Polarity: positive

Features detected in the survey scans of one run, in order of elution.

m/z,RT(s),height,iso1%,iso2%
547.506,1045,3.3e1,-,-
415.302,1045,2.4e1,-,-
105.956,1045,1.7e1,-,-
327.253,1045,1.7e1,-,-
718.706,1045,5.2e1,-,-
565.558,1045,4.3e1,-,-
555.574,1045,3.2e1,-,-
558.492,1045,2.9e1,-,-
406.334,1045,2.8e1,-,-
731.658,1045,2.7e1,-,-
545.485,1045,2.7e1,-,-
421.335,1045,2.0e1,-,-
468.379,1045,1.5e1,-,-
582.457,1045,1.1e1,-,-
675.657,1046,4.1e1,-,-
708.520,1046,3.6e1,-,-
506.470,1046,3.1e1,-,-
639.575,1046,3.0e1,-,-
523.500,1046,2.9e1,-,-
217.109,1046,2.8e1,-,-
724.673,1046,2.6e1,-,-
508.488,1046,2.4e1,-,-
415.291,1046,1.9e1,-,-
703.710,1046,1.8e1,-,-
250.181,1046,1.3e1,-,-
927.248,1046,1.1e1,-,-
747.567,1046,3.2e1,-,-
478.446,1046,1.5e1,-,-
574.537,1047,5.0e1,-,-
672.645,1047,4.9e1,-,-
671.622,1047,4.2e1,-,-
774.738,1047,2.4e1,-,-
500.525,1047,1.5e1,-,-
577.551,1047,5.0e1,-,-
710.681,1047,4.2e1,-,-
730.697,1047,3.5e1,-,-
701.651,1047,3.4e1,-,-
714.672,1047,3.2e1,-,-
697.627,1047,2.9e1,-,-
527.426,1047,1.9e1,-,-
752.542,1047,1.8e1,-,-
527.538,1047,1.7e1,-,-
670.618,1048,5.3e1,-,-
540.556,1048,5.1e1,-,-
102.132,1048,2.7e1,-,-
732.442,1048,2.6e1,-,-
531.465,1048,2.6e1,-,-
719.529,1048,2.6e1,-,-
569.482,1048,2.4e1,-,-
331.208,1048,2.0e1,-,-
473.359,1048,1.9e1,-,-
687.644,1048,4.1e1,-,-
657.612,1048,4.1e1,-,-
733.707,1048,2.9e1,-,-
507.471,1048,2.5e1,-,-
725.695,1048,2.4e1,-,-
682.626,1049,5.2e1,-,-
548.524,1049,4.7e1,-,-
357.262,1049,4.0e1,-,-
533.480,1049,2.9e1,-,-
509.485,1049,2.7e1,-,-
506.462,1049,2.7e1,-,-
528.433,1049,2.4e1,-,-
661.487,1049,5.0e1,-,-
694.506,1049,3.2e1,-,-
584.615,1049,3.1e1,-,-
749.721,1049,2.5e1,-,-
530.460,1049,2.5e1,-,-
477.419,1049,1.8e1,-,-
553.549,1050,4.6e1,-,-
615.562,1050,4.6e1,-,-
567.559,1050,4.1e1,-,-
626.567,1050,3.5e1,-,-
508.496,1050,3.0e1,-,-
526.438,1050,1.4e1,-,-
656.602,1050,5.2e1,-,-
574.534,1050,5.2e1,-,-
628.577,1050,5.1e1,-,-
640.585,1050,3.5e1,-,-
525.521,1050,3.0e1,-,-
102.088,1050,2.2e1,-,-
504.455,1050,1.9e1,-,-
410.353,1050,1.7e1,-,-
483.455,1050,1.7e1,-,-
591.570,1051,5.2e1,-,-
600.546,1051,4.7e1,-,-
581.586,1051,4.4e1,-,-
724.689,1051,3.1e1,-,-
759.656,1051,2.8e1,-,-
569.591,1051,2.0e1,-,-
147.936,1051,1.1e1,-,-
702.682,1051,5.3e1,-,-
601.546,1051,4.7e1,-,-
675.640,1051,4.6e1,-,-
535.508,1051,3.5e1,-,-
714.691,1051,3.3e1,-,-
611.643,1051,3.2e1,-,-
523.500,1051,3.1e1,-,-
493.453,1051,2.6e1,-,-
522.496,1052,5.2e1,-,-
649.639,1052,4.9e1,-,-
663.471,1052,4.2e1,-,-
689.676,1052,3.1e1,-,-
599.518,1052,3.0e1,-,-
492.456,1052,1.9e1,-,-
491.439,1052,1.8e1,-,-
466.436,1052,1.5e1,-,-
790.600,1052,1.1e1,-,-
844.670,1052,1.0e1,-,-
679.666,1052,4.3e1,-,-
510.497,1052,3.9e1,-,-
537.525,1052,3.8e1,-,-
586.529,1052,3.7e1,-,-
765.541,1052,3.7e1,-,-
547.506,1052,3.7e1,-,-
217.106,1052,3.5e1,-,-
766.735,1052,2.5e1,-,-
505.450,1052,2.3e1,-,-
666.683,1053,5.1e1,-,-
678.691,1053,4.6e1,-,-
686.653,1053,4.6e1,70,99
560.520,1053,4.5e1,-,-
736.697,1053,3.6e1,-,-
539.532,1053,3.5e1,-,-
705.705,1053,2.9e1,-,-
611.526,1053,2.6e1,-,-
726.690,1053,2.3e1,-,-
677.664,1053,4.9e1,-,-
601.536,1053,4.7e1,-,-
548.514,1053,4.6e1,-,-
567.566,1053,4.4e1,-,-
534.505,1053,4.0e1,-,-
657.603,1053,3.9e1,-,-
508.485,1053,3.8e1,-,-
413.276,1053,3.5e1,-,-
511.501,1053,2.9e1,-,-
559.502,1053,2.8e1,-,-
570.598,1053,2.7e1,-,-
713.684,1053,2.3e1,-,-
339.347,1053,1.4e1,-,-
440.362,1053,1.3e1,-,-
583.605,1054,4.1e1,-,-
563.527,1054,4.0e1,-,-
653.590,1054,3.9e1,-,-
549.514,1054,3.9e1,-,-
406.339,1054,3.0e1,-,-
519.470,1054,2.9e1,-,-
494.479,1054,2.1e1,-,-
102.130,1055,4.7e1,-,-
682.639,1055,4.6e1,-,-
357.265,1055,4.4e1,-,-
721.691,1055,3.7e1,-,-
703.703,1055,3.2e1,-,-
545.478,1055,2.7e1,-,-
498.507,1055,2.5e1,-,-
506.477,1055,2.1e1,-,-
487.377,1055,1.9e1,-,-
491.434,1055,1.3e1,-,-
543.576,1055,1.2e1,-,-
517.367,1055,1.1e1,-,-
629.583,1055,4.6e1,-,-
655.587,1055,4.5e1,-,-
401.291,1055,3.8e1,-,-
473.356,1055,3.2e1,-,-
665.649,1056,4.5e1,-,-
399.319,1056,2.5e1,-,-
528.548,1056,2.3e1,-,-
529.451,1056,1.8e1,-,-
689.671,1056,3.8e1,-,-
685.623,1056,3.7e1,-,-
708.502,1056,3.1e1,-,-
444.343,1056,1.3e1,-,-
528.438,1056,1.1e1,-,-
642.593,1057,4.8e1,-,-
698.660,1057,4.2e1,-,-
129.992,1057,3.6e1,-,-
641.580,1057,4.5e1,-,-
549.521,1057,4.3e1,-,-
430.914,1057,3.8e1,-,-
313.240,1057,2.9e1,-,-
543.454,1057,2.6e1,-,-
754.696,1057,2.1e1,-,-
158.970,1058,5.1e1,-,-
629.573,1058,4.8e1,-,-
385.302,1058,3.3e1,-,-
533.368,1058,2.2e1,-,-
752.532,1058,1.8e1,-,-
102.095,1058,1.8e1,-,-
651.664,1058,3.8e1,-,-
613.544,1058,3.6e1,-,-
728.683,1058,3.4e1,-,-
738.716,1058,2.9e1,-,-
557.479,1058,2.8e1,-,-
569.586,1058,2.5e1,-,-
366.323,1058,1.8e1,-,-
135.007,1058,1.7e1,-,-
532.483,1059,2.7e1,-,-
521.493,1059,2.7e1,-,-
136.028,1059,1.3e1,-,-
709.678,1059,3.4e1,-,-
